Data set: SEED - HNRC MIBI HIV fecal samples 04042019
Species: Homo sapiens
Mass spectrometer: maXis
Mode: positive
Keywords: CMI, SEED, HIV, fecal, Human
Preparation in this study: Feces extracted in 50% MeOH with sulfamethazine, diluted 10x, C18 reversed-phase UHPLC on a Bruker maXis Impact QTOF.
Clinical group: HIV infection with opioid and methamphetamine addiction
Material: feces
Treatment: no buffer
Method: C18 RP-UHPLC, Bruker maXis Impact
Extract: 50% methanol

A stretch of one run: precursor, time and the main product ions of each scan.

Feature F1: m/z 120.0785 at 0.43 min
[65.038,23]
[77.036,305]
[78.039,21]
[91.052,441]
[92.055,35]
[93.066,38]
[95.046,33]
[102.044,114]
[103.052,999]
[104.055,178]
[105.043,134]
[106.046,23]
[118.061,93]
[120.078,152]

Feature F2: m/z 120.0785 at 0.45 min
[65.039,31]
[77.036,359]
[78.040,21]
[81.031,29]
[91.052,501]
[93.066,34]
[95.047,54]
[102.044,86]
[103.052,999]
[104.054,74]
[105.044,145]
[106.046,28]
[118.062,95]
[120.078,195]

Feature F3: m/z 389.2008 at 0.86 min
[86.095,42]
[112.082,29]
[146.089,65]
[147.092,37]
[148.110,28]
[164.104,31]
[166.084,30]
[179.090,45]
[188.069,100]
[197.126,41]
[230.137,76]
[272.124,44]
[371.188,42]
[389.203,999]

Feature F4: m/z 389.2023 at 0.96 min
[88.035,24]
[117.052,32]
[128.072,28]
[138.056,35]
[141.063,28]
[146.090,127]
[167.084,28]
[197.100,78]
[212.127,25]
[230.138,69]
[231.095,31]
[355.182,27]
[371.192,32]
[389.203,999]

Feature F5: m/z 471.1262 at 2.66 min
[81.031,120]
[117.051,147]
[129.099,187]
[172.089,200]
[216.074,138]
[243.086,867]
[244.093,143]
[341.121,205]
[359.133,999]
[360.134,171]
[428.120,141]
[439.105,124]
[453.116,160]
[471.123,132]

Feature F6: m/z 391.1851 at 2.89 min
[86.094,38]
[105.068,29]
[120.078,53]
[129.100,31]
[136.073,40]
[173.070,36]
[227.114,44]
[245.125,83]
[255.108,51]
[273.121,589]
[274.125,102]
[291.133,110]
[309.185,39]
[391.186,999]

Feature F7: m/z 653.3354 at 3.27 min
[86.095,34]
[129.101,29]
[136.076,24]
[159.090,19]
[169.135,20]
[175.073,18]
[215.142,18]
[295.090,21]
[350.150,17]
[564.201,22]
[569.314,60]
[650.229,18]
[651.212,19]
[653.335,999]

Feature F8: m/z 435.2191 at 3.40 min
[89.057,240]
[111.041,184]
[130.063,146]
[133.081,134]
[137.061,134]
[188.068,335]
[233.073,163]
[261.127,179]
[349.181,124]
[371.168,134]
[432.212,700]
[432.710,840]
[433.210,211]
[435.219,999]

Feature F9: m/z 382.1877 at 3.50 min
[89.057,164]
[129.067,147]
[129.102,127]
[137.057,101]
[157.075,108]
[180.100,131]
[303.137,94]
[321.113,96]
[349.178,99]
[365.164,108]
[375.197,147]
[380.138,109]
[380.187,162]
[382.186,999]

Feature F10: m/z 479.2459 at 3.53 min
[89.058,70]
[133.084,48]
[217.103,43]
[233.068,34]
[261.130,40]
[305.158,43]
[349.182,50]
[393.210,46]
[454.223,40]
[476.238,270]
[476.738,195]
[477.238,66]
[477.738,24]
[479.245,999]

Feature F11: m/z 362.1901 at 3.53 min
[89.058,215]
[101.069,217]
[116.065,132]
[133.086,222]
[134.096,144]
[161.058,175]
[186.088,166]
[189.039,182]
[226.085,132]
[230.115,130]
[232.100,173]
[233.068,156]
[360.176,234]
[362.193,999]

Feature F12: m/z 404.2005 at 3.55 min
[89.058,52]
[99.041,36]
[145.016,25]
[233.069,28]
[303.138,30]
[305.156,33]
[331.169,32]
[347.169,36]
[349.181,48]
[375.199,39]
[391.192,50]
[393.210,48]
[401.695,41]
[404.200,999]

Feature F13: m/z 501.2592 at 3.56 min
[89.057,62]
[111.042,20]
[133.084,54]
[155.068,21]
[217.103,34]
[261.130,26]
[305.155,32]
[349.181,30]
[393.208,33]
[476.236,33]
[498.250,251]
[498.751,155]
[499.251,54]
[501.258,999]

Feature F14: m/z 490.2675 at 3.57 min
[89.057,797]
[133.084,752]
[155.068,359]
[173.078,539]
[177.108,334]
[199.093,318]
[217.103,844]
[261.130,645]
[305.155,679]
[349.180,999]
[393.209,830]
[437.235,321]
[459.218,279]
[477.228,275]

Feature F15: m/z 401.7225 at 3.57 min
[89.057,999]
[99.041,531]
[112.108,508]
[166.085,753]
[180.100,485]
[206.112,697]
[273.134,514]
[274.131,634]
[303.136,942]
[331.167,702]
[347.167,885]
[349.180,577]
[359.083,497]
[391.201,588]

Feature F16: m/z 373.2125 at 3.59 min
[89.058,999]
[133.083,754]
[177.109,259]
[180.099,292]
[194.115,385]
[197.130,141]
[206.114,814]
[207.116,175]
[220.131,336]
[221.133,136]
[232.131,806]
[249.159,590]
[287.145,191]
[371.194,175]

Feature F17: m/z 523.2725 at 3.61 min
[89.058,46]
[133.084,50]
[155.069,19]
[217.103,22]
[261.130,26]
[305.154,20]
[349.179,24]
[393.208,21]
[498.248,23]
[498.753,19]
[520.263,195]
[520.764,128]
[521.263,67]
[523.272,999]

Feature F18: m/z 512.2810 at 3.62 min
[87.041,260]
[89.057,838]
[133.083,787]
[155.068,337]
[173.077,420]
[199.092,298]
[217.103,764]
[261.128,802]
[305.155,859]
[349.182,999]
[371.165,252]
[393.208,806]
[437.234,566]
[477.230,303]

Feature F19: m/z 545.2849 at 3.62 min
[89.057,26]
[133.084,25]
[217.103,25]
[261.128,28]
[305.156,27]
[349.181,27]
[393.206,32]
[437.234,33]
[520.264,20]
[521.254,19]
[542.276,139]
[542.779,86]
[543.281,45]
[545.285,999]

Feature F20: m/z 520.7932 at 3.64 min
[89.057,898]
[133.084,999]
[155.068,359]
[173.076,348]
[177.110,325]
[217.104,524]
[233.068,278]
[243.121,288]
[261.129,431]
[305.155,588]
[349.181,640]
[393.208,625]
[437.233,556]
[498.253,533]

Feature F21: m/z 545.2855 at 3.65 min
[89.057,48]
[133.084,65]
[155.068,19]
[173.077,14]
[217.103,21]
[261.130,15]
[305.154,18]
[349.183,20]
[393.208,21]
[520.263,14]
[542.276,166]
[542.779,124]
[543.278,59]
[545.285,999]

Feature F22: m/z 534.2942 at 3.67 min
[89.057,999]
[111.041,266]
[133.084,938]
[155.068,270]
[173.076,344]
[177.110,275]
[199.094,220]
[217.103,566]
[261.128,644]
[305.156,661]
[349.182,887]
[393.210,839]
[437.235,518]
[521.256,228]

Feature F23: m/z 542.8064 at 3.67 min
[89.058,978]
[133.084,999]
[155.068,281]
[177.109,362]
[217.103,436]
[261.129,610]
[305.155,532]
[349.182,663]
[393.207,724]
[437.234,576]
[481.260,265]
[520.264,529]
[520.767,237]
[521.258,245]

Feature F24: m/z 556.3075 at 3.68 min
[87.041,234]
[89.057,833]
[133.083,999]
[177.110,248]
[217.102,295]
[261.127,447]
[305.155,601]
[349.182,784]
[393.209,698]
[394.214,207]
[437.235,666]
[438.236,232]
[481.258,270]
[523.273,288]

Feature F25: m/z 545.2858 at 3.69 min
[89.058,52]
[133.084,45]
[217.103,19]
[261.128,26]
[305.156,26]
[349.183,30]
[393.208,43]
[437.236,31]
[520.265,16]
[542.276,127]
[542.779,94]
[543.281,44]
[543.328,52]
[545.284,999]

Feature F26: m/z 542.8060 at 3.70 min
[87.041,230]
[89.058,849]
[111.042,326]
[133.084,999]
[137.057,205]
[155.069,264]
[177.110,285]
[217.102,175]
[261.129,242]
[305.155,214]
[349.182,275]
[393.208,361]
[437.235,336]
[481.259,181]

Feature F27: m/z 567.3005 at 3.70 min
[89.058,44]
[133.084,50]
[177.109,15]
[217.103,15]
[261.128,16]
[305.155,18]
[349.182,19]
[393.209,23]
[437.235,15]
[542.278,15]
[564.290,137]
[564.791,101]
[565.292,49]
[567.298,999]

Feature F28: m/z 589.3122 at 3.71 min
[89.058,22]
[133.083,21]
[217.102,14]
[261.129,26]
[305.157,22]
[349.183,27]
[393.209,31]
[437.234,30]
[481.259,19]
[586.301,126]
[586.804,88]
[587.305,47]
[587.804,14]
[589.311,999]

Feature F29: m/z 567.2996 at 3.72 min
[89.058,35]
[133.084,34]
[217.102,19]
[261.129,23]
[305.155,21]
[349.182,25]
[393.208,29]
[437.235,24]
[542.278,13]
[564.290,146]
[564.791,91]
[565.291,51]
[565.794,14]
[567.298,999]

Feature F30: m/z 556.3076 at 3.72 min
[89.057,926]
[111.041,220]
[133.084,930]
[155.068,233]
[173.076,259]
[177.110,301]
[199.093,226]
[217.102,541]
[261.129,719]
[305.156,787]
[349.182,939]
[393.208,999]
[437.236,834]
[481.261,386]

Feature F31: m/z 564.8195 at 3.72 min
[89.058,819]
[111.042,250]
[133.084,999]
[155.068,218]
[177.110,224]
[217.103,429]
[243.121,205]
[261.128,573]
[305.155,629]
[349.181,673]
[393.209,876]
[437.235,590]
[481.262,392]
[542.277,345]

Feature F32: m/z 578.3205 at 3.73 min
[87.042,235]
[89.058,853]
[133.083,999]
[177.110,610]
[217.104,487]
[261.128,640]
[305.156,735]
[349.182,930]
[393.210,897]
[394.212,251]
[437.235,659]
[481.263,465]
[545.284,525]
[565.285,228]

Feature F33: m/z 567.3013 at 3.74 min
[89.058,125]
[111.042,42]
[133.084,122]
[155.068,37]
[177.110,36]
[261.129,24]
[305.155,25]
[349.182,28]
[393.208,36]
[437.235,34]
[564.290,121]
[564.791,82]
[565.292,54]
[567.298,999]

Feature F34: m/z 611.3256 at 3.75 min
[133.084,24]
[261.129,19]
[305.155,22]
[345.179,26]
[349.183,20]
[393.208,25]
[437.234,32]
[470.263,30]
[481.260,16]
[486.260,24]
[608.316,121]
[608.819,71]
[609.317,51]
[611.325,999]

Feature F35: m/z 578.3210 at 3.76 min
[87.042,246]
[89.058,923]
[111.041,245]
[133.084,999]
[173.076,269]
[177.111,299]
[217.103,463]
[261.129,514]
[305.155,692]
[349.182,649]
[393.210,807]
[437.234,752]
[481.261,481]
[521.255,230]

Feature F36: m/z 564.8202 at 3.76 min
[87.042,237]
[89.058,765]
[95.047,83]
[111.042,190]
[113.057,117]
[131.068,110]
[133.084,999]
[137.057,117]
[155.068,237]
[177.110,286]
[195.120,96]
[199.094,105]
[243.120,129]
[437.236,86]

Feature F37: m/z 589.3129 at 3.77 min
[89.058,38]
[133.084,42]
[217.103,14]
[261.130,17]
[305.155,21]
[349.182,20]
[393.209,30]
[437.234,31]
[481.262,20]
[586.303,135]
[586.806,78]
[587.306,36]
[587.809,13]
[589.312,999]

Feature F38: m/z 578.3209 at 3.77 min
[87.042,217]
[89.057,689]
[133.084,999]
[177.111,268]
[217.102,417]
[261.129,524]
[305.156,555]
[349.182,704]
[393.209,669]
[437.237,721]
[438.238,167]
[481.261,476]
[482.265,171]
[525.288,272]

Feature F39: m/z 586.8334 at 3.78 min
[87.042,276]
[89.058,950]
[111.042,162]
[133.084,999]
[137.058,183]
[155.068,193]
[177.110,419]
[217.103,290]
[261.130,338]
[305.155,333]
[349.184,360]
[393.208,493]
[437.234,541]
[481.262,416]

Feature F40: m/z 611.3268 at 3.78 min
[89.057,40]
[133.084,56]
[177.110,16]
[217.104,11]
[261.129,12]
[305.155,14]
[349.182,15]
[393.209,16]
[437.235,15]
[608.316,138]
[608.818,83]
[609.319,39]
[609.820,13]
[611.325,999]

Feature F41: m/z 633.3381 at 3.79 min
[89.058,24]
[133.084,24]
[261.129,15]
[305.156,20]
[343.164,21]
[344.173,53]
[349.182,22]
[393.209,24]
[437.235,28]
[481.262,25]
[630.331,131]
[630.832,80]
[631.331,37]
[633.338,999]

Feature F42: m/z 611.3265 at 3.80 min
[89.058,36]
[133.084,42]
[177.110,11]
[261.129,15]
[305.156,17]
[349.182,20]
[393.208,22]
[437.236,22]
[481.263,15]
[608.317,139]
[608.818,79]
[609.318,43]
[609.822,13]
[611.325,999]

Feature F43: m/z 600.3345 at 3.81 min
[89.058,784]
[111.043,205]
[133.084,888]
[177.111,345]
[217.102,340]
[261.130,589]
[305.155,650]
[349.182,702]
[393.208,808]
[394.211,225]
[437.236,999]
[438.237,190]
[481.261,580]
[525.287,310]

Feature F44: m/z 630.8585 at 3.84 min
[87.042,152]
[89.058,759]
[111.042,152]
[133.084,999]
[177.110,264]
[217.103,231]
[261.129,253]
[305.155,308]
[349.182,396]
[393.207,449]
[437.234,507]
[481.259,449]
[525.287,218]
[608.318,198]

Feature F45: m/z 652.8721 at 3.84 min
[89.058,602]
[133.084,999]
[155.067,162]
[177.110,386]
[217.103,119]
[243.120,112]
[261.130,219]
[305.156,239]
[349.183,204]
[393.207,412]
[437.235,360]
[481.262,315]
[525.289,240]
[569.317,116]

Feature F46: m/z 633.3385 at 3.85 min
[89.058,34]
[133.084,47]
[177.110,14]
[261.128,14]
[305.154,16]
[349.181,15]
[393.208,22]
[437.233,33]
[481.260,25]
[630.329,113]
[630.831,73]
[631.333,38]
[631.834,12]
[633.337,999]

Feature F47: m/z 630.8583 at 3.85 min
[87.042,183]
[89.057,640]
[133.084,999]
[155.067,186]
[177.110,310]
[217.103,133]
[243.119,115]
[261.128,171]
[305.155,241]
[349.182,225]
[393.210,333]
[437.233,414]
[481.260,343]
[525.287,183]

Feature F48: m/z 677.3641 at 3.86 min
[89.058,20]
[133.084,31]
[261.129,11]
[305.155,16]
[349.182,18]
[393.209,21]
[437.234,26]
[481.261,26]
[525.287,18]
[674.354,105]
[674.857,67]
[675.356,35]
[675.859,18]
[677.363,999]

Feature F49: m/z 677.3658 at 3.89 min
[87.041,13]
[89.058,74]
[133.084,100]
[177.111,36]
[305.156,13]
[349.181,18]
[393.208,19]
[437.236,23]
[481.260,18]
[674.356,101]
[674.859,68]
[675.360,36]
[675.855,17]
[677.364,999]

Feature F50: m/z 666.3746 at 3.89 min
[87.042,159]
[89.058,630]
[133.084,910]
[155.068,224]
[177.111,262]
[261.129,285]
[305.156,335]
[343.162,999]
[344.164,219]
[349.183,308]
[393.207,369]
[437.234,434]
[481.263,314]
[525.287,157]

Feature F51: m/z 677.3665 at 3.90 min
[89.058,35]
[133.084,43]
[177.110,17]
[261.130,14]
[305.154,15]
[349.182,15]
[393.208,16]
[437.236,24]
[481.261,18]
[674.356,108]
[674.858,74]
[675.358,40]
[675.860,13]
[677.364,999]

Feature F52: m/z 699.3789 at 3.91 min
[89.057,43]
[133.084,83]
[177.110,34]
[261.130,15]
[349.182,21]
[393.208,22]
[437.236,23]
[481.261,25]
[525.287,26]
[696.370,87]
[696.872,59]
[697.370,35]
[697.875,20]
[699.378,999]

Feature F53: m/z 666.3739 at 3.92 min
[89.058,748]
[133.084,999]
[155.069,152]
[177.110,308]
[217.103,174]
[261.129,308]
[305.155,436]
[349.182,445]
[393.209,524]
[437.235,688]
[438.236,160]
[481.261,631]
[525.288,413]
[569.312,210]

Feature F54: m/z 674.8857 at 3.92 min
[89.057,729]
[133.084,999]
[155.068,195]
[177.110,485]
[217.104,172]
[261.129,303]
[287.148,174]
[305.156,378]
[349.183,335]
[393.210,547]
[437.235,613]
[481.260,512]
[525.287,299]
[569.314,200]

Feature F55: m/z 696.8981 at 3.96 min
[87.042,129]
[89.057,726]
[133.084,999]
[155.068,140]
[177.110,367]
[261.130,120]
[287.145,110]
[305.155,185]
[349.182,211]
[393.207,209]
[437.235,229]
[481.259,264]
[525.289,202]
[569.311,140]

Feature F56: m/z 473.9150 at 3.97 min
[89.057,691]
[133.084,561]
[155.068,229]
[168.101,282]
[180.100,281]
[217.103,286]
[233.069,236]
[261.132,337]
[305.152,327]
[349.177,301]
[393.209,517]
[437.235,999]
[471.911,575]
[473.912,934]

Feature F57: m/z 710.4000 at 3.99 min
[87.041,167]
[89.058,664]
[133.083,999]
[177.110,341]
[217.102,186]
[261.129,252]
[305.155,291]
[349.182,324]
[393.207,378]
[437.235,517]
[481.262,481]
[525.288,402]
[526.289,145]
[569.316,336]

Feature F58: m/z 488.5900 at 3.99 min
[89.058,195]
[133.085,159]
[173.080,95]
[217.102,92]
[321.122,103]
[345.145,166]
[349.182,125]
[393.207,322]
[437.237,349]
[481.262,335]
[482.271,105]
[486.583,333]
[486.913,205]
[488.589,999]

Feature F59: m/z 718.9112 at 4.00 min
[87.041,166]
[89.057,568]
[131.068,99]
[133.084,999]
[134.087,89]
[177.111,303]
[305.156,106]
[331.173,87]
[349.180,142]
[393.208,158]
[437.234,207]
[481.264,247]
[525.289,160]
[569.316,135]

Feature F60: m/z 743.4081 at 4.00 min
[89.058,32]
[133.084,58]
[177.110,22]
[305.154,16]
[349.180,21]
[393.208,14]
[437.230,13]
[481.261,19]
[525.287,20]
[740.395,86]
[740.897,73]
[741.399,42]
[741.897,18]
[743.403,999]

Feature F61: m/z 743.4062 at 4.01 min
[89.057,36]
[133.083,49]
[177.110,20]
[305.154,14]
[349.183,18]
[393.210,26]
[437.234,21]
[481.261,23]
[525.288,22]
[740.395,86]
[740.898,58]
[741.400,37]
[741.896,16]
[743.405,999]

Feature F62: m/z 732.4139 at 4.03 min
[89.057,555]
[133.084,999]
[177.109,329]
[261.128,265]
[305.158,237]
[349.181,430]
[393.208,366]
[437.234,428]
[438.240,150]
[481.261,487]
[525.287,566]
[526.291,153]
[569.315,319]
[613.337,227]

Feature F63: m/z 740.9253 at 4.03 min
[87.042,108]
[89.058,576]
[111.041,82]
[133.084,999]
[134.087,89]
[177.109,330]
[180.100,88]
[305.156,172]
[349.179,92]
[393.211,189]
[437.234,224]
[481.261,166]
[525.289,155]
[569.314,131]

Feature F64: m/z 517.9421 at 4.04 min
[89.058,126]
[133.083,70]
[180.102,109]
[233.071,67]
[261.132,81]
[277.095,63]
[305.159,68]
[349.180,96]
[393.206,157]
[437.234,117]
[481.260,219]
[515.933,278]
[516.266,169]
[517.941,999]

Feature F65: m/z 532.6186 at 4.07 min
[89.058,129]
[133.084,69]
[180.101,79]
[233.071,76]
[304.095,73]
[305.155,84]
[393.208,140]
[437.236,235]
[481.263,167]
[482.265,69]
[525.290,114]
[530.607,400]
[530.943,197]
[532.615,999]

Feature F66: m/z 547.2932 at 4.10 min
[87.041,88]
[89.057,152]
[133.081,106]
[180.102,214]
[261.129,145]
[277.096,64]
[305.154,141]
[393.209,130]
[437.240,233]
[481.260,282]
[525.291,143]
[545.288,362]
[545.623,176]
[547.290,999]

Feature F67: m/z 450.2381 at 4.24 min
[128.068,74]
[156.098,44]
[161.131,92]
[180.102,41]
[255.209,99]
[273.219,279]
[325.154,400]
[326.155,108]
[383.294,70]
[406.305,34]
[430.331,999]
[431.334,275]
[432.335,68]
[448.339,171]

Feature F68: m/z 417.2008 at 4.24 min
[126.089,105]
[134.096,51]
[162.089,63]
[180.100,299]
[204.098,52]
[218.082,86]
[232.095,461]
[233.100,71]
[274.109,55]
[292.116,999]
[293.118,199]
[294.134,96]
[295.144,79]
[417.201,82]

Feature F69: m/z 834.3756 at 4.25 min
[126.089,14]
[180.100,999]
[181.103,116]
[305.184,122]
[306.188,21]
[405.111,15]
[530.196,190]
[531.198,54]
[532.195,16]

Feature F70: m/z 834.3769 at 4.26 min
[138.091,10]
[180.100,999]
[181.104,104]
[182.104,11]
[305.184,117]
[306.188,26]
[530.195,193]
[531.199,63]
[532.189,14]

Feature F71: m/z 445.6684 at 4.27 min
[128.067,85]
[156.100,40]
[161.130,119]
[175.110,38]
[255.211,85]
[269.072,34]
[273.220,184]
[274.221,49]
[325.150,39]
[383.291,60]
[388.179,45]
[412.316,57]
[430.331,999]
[431.334,171]

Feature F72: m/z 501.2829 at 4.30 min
[126.089,79]
[130.063,88]
[180.100,73]
[182.083,79]
[295.146,120]
[303.136,89]
[333.163,104]
[345.143,573]
[346.145,186]
[363.155,303]
[375.194,233]
[376.200,280]
[377.206,129]
[501.286,999]

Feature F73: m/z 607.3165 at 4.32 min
[124.073,38]
[168.099,36]
[180.100,999]
[181.103,112]
[301.153,150]
[303.170,555]
[304.171,113]
[313.152,37]
[315.132,198]
[317.146,748]
[318.154,128]
[358.188,53]
[482.227,123]
[483.227,42]

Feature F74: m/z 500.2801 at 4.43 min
[168.098,31]
[180.099,27]
[187.149,22]
[345.138,55]
[346.143,22]
[347.161,40]
[363.155,36]
[364.160,23]
[380.278,25]
[380.330,799]
[381.335,235]
[382.340,47]
[453.259,35]
[500.281,999]

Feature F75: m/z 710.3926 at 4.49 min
[293.128,73]
[458.208,102]
[459.212,174]
[460.220,92]
[511.271,105]
[512.276,65]
[524.278,93]
[525.284,61]
[583.293,63]
[584.299,139]
[585.307,334]
[586.311,169]
[708.377,524]
[710.391,999]

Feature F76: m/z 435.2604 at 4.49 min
[116.067,60]
[130.063,81]
[144.042,137]
[151.121,337]
[152.123,34]
[164.070,40]
[179.116,104]
[207.111,999]
[208.114,157]
[229.153,63]
[292.203,85]
[309.122,57]
[414.335,116]
[415.339,96]

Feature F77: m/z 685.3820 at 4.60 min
[194.116,270]
[232.096,319]
[250.107,451]
[266.100,330]
[268.117,999]
[269.123,198]
[293.185,370]
[303.170,170]
[333.179,225]
[357.182,249]
[375.189,240]
[393.198,245]
[546.260,185]
[631.351,357]

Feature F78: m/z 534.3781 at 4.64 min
[121.063,75]
[161.094,71]
[281.226,73]
[299.235,277]
[300.238,99]
[317.246,210]
[427.320,249]
[428.321,98]
[456.346,319]
[457.348,106]
[474.357,999]
[475.361,314]
[516.369,179]
[534.379,503]

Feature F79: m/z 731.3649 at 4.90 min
[180.100,46]
[202.083,125]
[314.150,47]
[315.172,84]
[323.173,50]
[327.163,86]
[367.162,45]
[399.191,48]
[492.250,445]
[493.248,184]
[603.242,50]
[617.331,999]
[618.332,361]
[619.343,110]

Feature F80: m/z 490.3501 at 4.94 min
[135.079,51]
[255.209,238]
[273.221,422]
[274.222,61]
[383.292,271]
[384.295,107]
[412.320,333]
[413.326,120]
[428.317,67]
[430.330,999]
[431.335,369]
[472.342,158]
[488.338,55]
[490.352,674]

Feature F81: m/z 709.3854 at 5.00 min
[126.089,32]
[274.105,17]
[292.116,810]
[293.119,183]
[345.178,118]
[346.184,38]
[417.201,178]
[418.203,51]
[470.264,574]
[471.269,148]
[472.271,24]
[595.348,999]
[596.351,341]
[597.353,74]

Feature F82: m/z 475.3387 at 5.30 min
[123.042,55]
[161.129,43]
[255.215,67]
[422.337,43]
[431.249,46]
[473.292,63]
[473.320,135]
[475.339,999]

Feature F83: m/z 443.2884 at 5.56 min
[153.100,39]
[235.105,46]
[425.273,54]
[443.287,999]

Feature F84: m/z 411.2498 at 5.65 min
[119.082,10]
[145.098,8]
[147.117,9]
[197.130,6]
[295.196,5]
[409.200,7]
[411.249,999]

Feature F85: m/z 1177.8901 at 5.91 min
[339.267,61]
[340.270,16]
[357.278,999]
[358.281,260]
[359.284,32]
[373.272,15]
[375.288,172]
[376.292,47]
[393.299,20]
[767.583,24]
[768.587,12]
[785.594,123]
[786.597,65]
[787.600,17]

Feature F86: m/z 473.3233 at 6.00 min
[131.084,16]
[147.113,26]
[179.065,19]
[199.143,17]
[201.167,18]
[455.317,16]
[471.309,186]
[473.324,999]

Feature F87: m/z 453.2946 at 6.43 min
[128.034,59]
[135.114,50]
[161.126,49]
[227.064,72]
[335.189,84]
[366.258,406]
[367.262,127]
[375.141,53]
[435.274,58]
[453.294,999]

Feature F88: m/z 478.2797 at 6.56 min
[105.069,48]
[163.109,63]
[165.088,122]
[203.103,48]
[475.269,68]
[478.282,999]

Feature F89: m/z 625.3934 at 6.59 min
[331.950,16]
[351.960,13]
[393.967,32]
[413.976,16]
[415.971,21]
[455.990,22]
[475.998,35]
[477.990,50]
[540.007,113]
[541.008,25]
[558.018,40]
[622.029,999]
[623.032,270]
[625.392,709]

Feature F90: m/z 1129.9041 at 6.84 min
[149.130,31]
[163.146,32]
[169.120,28]
[177.161,27]
[195.137,28]
[245.225,29]
[249.183,37]
[263.199,25]
[323.273,47]
[341.283,131]
[342.286,32]
[359.293,999]
[360.297,248]
[361.300,38]

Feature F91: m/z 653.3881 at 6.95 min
[353.271,12]
[354.268,7]
[431.245,10]
[449.255,9]
[595.384,39]
[596.388,15]
[653.387,999]
